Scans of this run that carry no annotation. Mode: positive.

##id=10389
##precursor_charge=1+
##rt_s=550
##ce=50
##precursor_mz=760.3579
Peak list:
246.286		4
294.142		4
335.787		3
361.186		5
388.347		3
489.243		28
546.268		5
550.747		3
592.269		8
632.295		5
689.323		32
760.359		100
$$$$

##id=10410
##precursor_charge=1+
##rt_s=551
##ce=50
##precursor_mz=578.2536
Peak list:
63.928		19
116.118		19
162.053		20
207.786		22
211.060		21
507.218		26
578.252		100
$$$$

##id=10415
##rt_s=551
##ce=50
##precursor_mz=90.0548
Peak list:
44.049		100
90.055		4
$$$$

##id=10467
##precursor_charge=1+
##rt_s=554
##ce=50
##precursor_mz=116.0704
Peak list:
70.065		100
116.070		19
$$$$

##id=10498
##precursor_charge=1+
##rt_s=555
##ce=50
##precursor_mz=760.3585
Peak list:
291.320		7
416.678		7
445.809		7
489.241		25
533.758		7
545.070		7
546.259		8
689.326		20
760.357		100
$$$$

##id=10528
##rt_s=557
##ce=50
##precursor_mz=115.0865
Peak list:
62.062		2
70.065		100
72.933		2
78.883		2
115.087		7
$$$$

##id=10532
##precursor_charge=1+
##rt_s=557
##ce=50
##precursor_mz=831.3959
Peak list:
159.819		4
293.159		11
308.122		6
405.173		6
617.305		8
646.277		4
691.814		5
760.353		20
831.395		100
$$$$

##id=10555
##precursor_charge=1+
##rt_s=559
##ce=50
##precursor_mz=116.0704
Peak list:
70.065		100
116.070		21
$$$$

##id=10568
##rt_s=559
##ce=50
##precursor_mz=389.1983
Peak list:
70.065		52
72.081		58
86.096		55
178.059		55
179.062		26
195.111		37
196.114		53
251.137		43
252.140		71
281.132		34
325.155		100
389.203		44
$$$$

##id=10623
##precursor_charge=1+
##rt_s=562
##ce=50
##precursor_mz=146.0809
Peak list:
56.049		100
57.033		89
82.065		91
146.082		75
$$$$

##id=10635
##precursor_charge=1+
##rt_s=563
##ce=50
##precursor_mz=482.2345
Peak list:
54.624		8
70.065		13
130.943		8
228.418		100
332.937		11
$$$$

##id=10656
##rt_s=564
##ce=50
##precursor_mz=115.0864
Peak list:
44.005		3
47.674		2
52.491		3
60.408		3
70.065		100
86.647		2
115.087		9
$$$$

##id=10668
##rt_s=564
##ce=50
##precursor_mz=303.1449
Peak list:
110.071		100
120.080		34
156.077		54
287.341		7
$$$$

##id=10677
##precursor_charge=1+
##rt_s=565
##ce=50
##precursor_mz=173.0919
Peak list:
70.065		100
173.092		4
$$$$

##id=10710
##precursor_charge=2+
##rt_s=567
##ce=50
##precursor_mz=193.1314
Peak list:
60.056		8
70.065		100
86.096		16
95.233		5
98.099		6
155.031		6
175.119		14
217.562		5
228.406		56
228.438		19
288.203		9
$$$$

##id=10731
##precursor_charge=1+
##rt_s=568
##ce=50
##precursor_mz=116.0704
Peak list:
70.065		100
116.070		20
$$$$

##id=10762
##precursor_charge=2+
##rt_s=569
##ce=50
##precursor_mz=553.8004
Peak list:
127.087		23
143.118		45
155.082		54
187.109		32
228.406		100
228.438		28
325.262		16
936.495		22
$$$$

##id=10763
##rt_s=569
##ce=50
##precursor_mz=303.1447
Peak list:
70.065		14
93.044		8
110.071		100
111.917		9
120.081		28
156.077		38
$$$$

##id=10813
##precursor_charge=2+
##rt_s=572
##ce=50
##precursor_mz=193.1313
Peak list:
60.056		6
70.065		100
71.069		4
83.100		3
84.720		4
86.096		18
95.336		3
112.322		3
115.087		3
116.071		5
126.993		3
175.120		14
228.407		18
288.201		7
$$$$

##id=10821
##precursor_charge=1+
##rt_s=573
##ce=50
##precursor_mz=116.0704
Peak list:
70.065		100
116.071		20
$$$$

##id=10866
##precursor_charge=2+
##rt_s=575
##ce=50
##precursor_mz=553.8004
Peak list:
127.087		30
143.118		23
154.390		7
155.082		18
187.108		22
228.418		100
244.129		9
323.684		10
835.476		16
920.499		10
936.492		20
$$$$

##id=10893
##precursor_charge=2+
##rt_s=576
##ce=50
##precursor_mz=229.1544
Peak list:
70.065		100
72.081		11
84.044		10
84.081		1
86.096		2
118.086		2
137.107		2
183.113		4
229.154		3
$$$$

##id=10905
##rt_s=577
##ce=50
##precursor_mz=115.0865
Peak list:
47.669		2
70.065		100
75.967		3
115.087		9
$$$$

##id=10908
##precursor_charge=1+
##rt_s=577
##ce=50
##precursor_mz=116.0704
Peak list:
70.065		100
116.070		20
$$$$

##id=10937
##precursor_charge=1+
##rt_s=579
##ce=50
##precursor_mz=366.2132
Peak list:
70.065		94
85.874		29
86.097		31
110.071		100
156.077		78
$$$$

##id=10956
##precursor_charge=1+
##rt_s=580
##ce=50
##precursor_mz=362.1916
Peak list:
86.096		100
178.059		73
188.043		86
291.143		56
$$$$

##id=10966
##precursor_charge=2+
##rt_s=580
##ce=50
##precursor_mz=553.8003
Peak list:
143.119		14
155.082		17
187.108		18
228.408		100
228.439		24
572.801		8
821.437		11
936.492		11
964.986		10
$$$$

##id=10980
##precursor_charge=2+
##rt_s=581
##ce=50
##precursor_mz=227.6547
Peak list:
70.065		100
71.068		2
81.033		1
84.081		16
86.096		6
101.107		1
115.087		1
129.102		5
130.086		5
147.113		6
183.149		8
211.144		2
244.166		6
$$$$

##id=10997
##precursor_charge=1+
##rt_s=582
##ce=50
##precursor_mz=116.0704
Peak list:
70.065		100
116.070		20
$$$$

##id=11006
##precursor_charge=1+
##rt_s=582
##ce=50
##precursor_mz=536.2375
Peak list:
70.065		100
112.087		54
136.075		32
178.022		29
327.025		27
397.280		29
$$$$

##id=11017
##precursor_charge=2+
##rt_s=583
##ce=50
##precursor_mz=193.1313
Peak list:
60.056		4
69.070		2
70.065		100
71.068		2
72.081		2
86.096		18
95.060		3
110.071		4
112.087		1
116.070		4
136.075		4
156.113		2
158.093		4
175.119		14
193.133		1
228.399		2
228.431		3
288.203		7
$$$$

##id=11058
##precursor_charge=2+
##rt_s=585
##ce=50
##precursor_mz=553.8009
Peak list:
127.087		50
143.118		62
155.081		27
171.666		16
183.150		15
186.166		13
187.108		22
228.405		100
228.437		41
244.132		19
835.474		18
936.495		28
$$$$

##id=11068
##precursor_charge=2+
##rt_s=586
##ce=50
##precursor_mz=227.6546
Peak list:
58.065		1
69.070		1
70.065		100
71.068		2
84.081		17
86.096		7
99.092		1
110.071		1
110.096		1
116.071		1
129.102		4
130.086		5
147.112		5
183.149		7
211.144		2
244.165		4
$$$$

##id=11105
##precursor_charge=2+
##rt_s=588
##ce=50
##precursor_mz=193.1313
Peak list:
60.056		5
69.070		2
70.065		100
71.068		2
72.081		1
86.096		17
95.060		1
110.071		2
115.087		1
116.070		4
130.097		2
156.113		2
158.092		3
175.119		15
271.176		1
288.203		9
$$$$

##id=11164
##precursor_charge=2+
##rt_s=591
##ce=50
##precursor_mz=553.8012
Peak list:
127.086		9
143.118		11
152.309		6
154.287		5
171.342		5
185.330		6
187.108		9
228.417		100
426.287		5
826.001		6
835.477		7
857.293		6
$$$$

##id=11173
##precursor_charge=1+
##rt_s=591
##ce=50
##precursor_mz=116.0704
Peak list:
70.065		100
116.070		20
$$$$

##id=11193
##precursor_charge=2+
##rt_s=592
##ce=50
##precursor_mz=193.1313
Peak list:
60.056		5
69.070		2
70.065		100
71.068		2
72.081		1
86.096		16
112.087		1
116.070		3
130.097		2
156.113		2
158.092		3
175.119		13
228.402		2
228.434		2
271.177		2
288.203		10
$$$$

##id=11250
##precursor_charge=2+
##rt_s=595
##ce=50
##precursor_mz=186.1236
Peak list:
55.054		3
60.056		4
67.230		1
70.065		100
71.049		1
71.068		2
72.081		19
109.079		1
116.071		3
130.098		2
140.143		2
142.097		3
154.550		1
158.092		5
175.119		13
228.411		22
274.188		9
306.391		1
$$$$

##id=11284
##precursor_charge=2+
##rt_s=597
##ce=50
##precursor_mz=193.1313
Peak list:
59.184		4
60.056		7
70.065		100
86.097		18
142.185		4
175.120		12
214.164		4
228.417		42
267.024		3
288.204		6
$$$$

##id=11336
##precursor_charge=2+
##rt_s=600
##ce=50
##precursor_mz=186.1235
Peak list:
55.054		2
60.056		6
64.275		1
65.446		1
69.138		1
70.065		100
71.068		1
72.081		20
77.645		1
89.557		1
115.087		2
116.071		6
142.097		3
158.093		3
175.119		13
228.409		4
257.163		1
274.188		8
$$$$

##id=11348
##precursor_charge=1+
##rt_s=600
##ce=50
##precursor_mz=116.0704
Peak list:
70.065		100
116.070		21
$$$$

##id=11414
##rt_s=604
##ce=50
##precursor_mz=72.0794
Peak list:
42.034		1
44.049		1
53.039		2
55.054		100
56.049		1
57.057		16
72.081		87
$$$$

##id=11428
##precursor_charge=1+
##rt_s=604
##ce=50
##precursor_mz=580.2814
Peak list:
62.168		18
65.134		18
86.725		19
132.509		16
228.405		100
228.436		38
382.822		17
419.864		20
$$$$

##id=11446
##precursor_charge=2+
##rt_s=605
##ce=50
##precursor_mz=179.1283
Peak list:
66.177		5
69.070		6
70.065		100
84.081		28
86.096		19
117.744		4
129.103		7
130.086		15
147.113		12
185.234		4
198.691		4
226.087		4
228.417		51
331.479		4
$$$$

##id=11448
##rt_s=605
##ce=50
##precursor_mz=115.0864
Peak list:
63.017		3
70.065		100
73.897		3
115.087		7
$$$$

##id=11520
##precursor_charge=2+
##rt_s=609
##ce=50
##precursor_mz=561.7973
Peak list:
127.086		28
143.118		30
187.108		19
228.402		100
228.434		71
952.512		22
$$$$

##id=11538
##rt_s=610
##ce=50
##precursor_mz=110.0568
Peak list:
56.049		21
63.048		65
83.060		100
93.045		53
$$$$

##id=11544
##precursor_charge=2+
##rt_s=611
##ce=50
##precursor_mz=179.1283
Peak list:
52.312		2
56.624		2
69.070		4
70.065		100
82.112		2
84.081		27
86.096		24
105.134		2
129.102		6
130.086		16
147.113		17
228.417		19
291.624		2
334.980		3
$$$$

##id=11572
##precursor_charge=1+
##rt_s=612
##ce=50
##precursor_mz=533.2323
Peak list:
70.065		37
99.056		12
462.195		52
533.229		100
$$$$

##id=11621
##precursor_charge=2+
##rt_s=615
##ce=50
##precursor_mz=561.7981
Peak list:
127.087		27
143.117		38
164.954		12
187.108		28
228.412		100
244.757		12
556.314		13
914.933		14
952.478		28
$$$$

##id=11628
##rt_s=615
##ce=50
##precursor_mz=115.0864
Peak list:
49.968		2
70.065		100
107.923		3
107.980		3
115.086		6
$$$$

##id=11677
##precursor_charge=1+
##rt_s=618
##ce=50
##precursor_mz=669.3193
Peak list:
86.060		100
97.896		54
152.183		61
171.076		67
181.150		60
205.792		63
244.131		74
270.226		72
354.706		67
451.946		78
$$$$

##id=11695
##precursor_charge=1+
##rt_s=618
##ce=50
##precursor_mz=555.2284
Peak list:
70.065		25
94.589		14
121.497		16
131.560		13
228.417		100
316.341		14
$$$$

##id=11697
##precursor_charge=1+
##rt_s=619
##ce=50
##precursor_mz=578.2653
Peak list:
70.065		100
264.047		25
337.871		25
449.424		22
$$$$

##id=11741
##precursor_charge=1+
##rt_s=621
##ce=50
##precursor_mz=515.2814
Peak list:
70.065		100
84.044		29
84.080		33
129.102		48
178.996		29
198.132		29
240.982		27
258.146		41
$$$$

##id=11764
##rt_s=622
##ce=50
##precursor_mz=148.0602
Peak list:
56.049		19
57.034		8
81.885		6
84.044		100
102.055		19
128.001		7
130.050		14
$$$$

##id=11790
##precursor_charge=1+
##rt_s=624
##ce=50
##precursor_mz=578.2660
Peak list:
70.065		39
76.191		13
90.442		15
110.957		14
228.417		100
373.791		14
$$$$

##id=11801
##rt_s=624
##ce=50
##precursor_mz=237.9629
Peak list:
77.027		55
84.081		100
92.046		49
93.055		47
135.956		39
156.998		61
227.091		34
$$$$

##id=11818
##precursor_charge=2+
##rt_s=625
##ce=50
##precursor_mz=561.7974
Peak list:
127.087		35
127.839		23
130.976		19
143.118		55
187.107		26
191.845		22
228.413		100
280.810		23
350.972		21
371.369		22
793.770		22
801.332		24
851.484		27
$$$$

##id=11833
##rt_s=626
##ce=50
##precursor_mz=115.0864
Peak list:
41.222		4
63.521		3
70.065		100
91.349		3
113.189		3
115.087		11
$$$$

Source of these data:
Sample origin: Escherichia coli
Instrument: Thermo Orbitrap Exploris 240
Run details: strain: clinical isolate; time: 4 h; dose: 4x MIC; material: culture supernatant
Study: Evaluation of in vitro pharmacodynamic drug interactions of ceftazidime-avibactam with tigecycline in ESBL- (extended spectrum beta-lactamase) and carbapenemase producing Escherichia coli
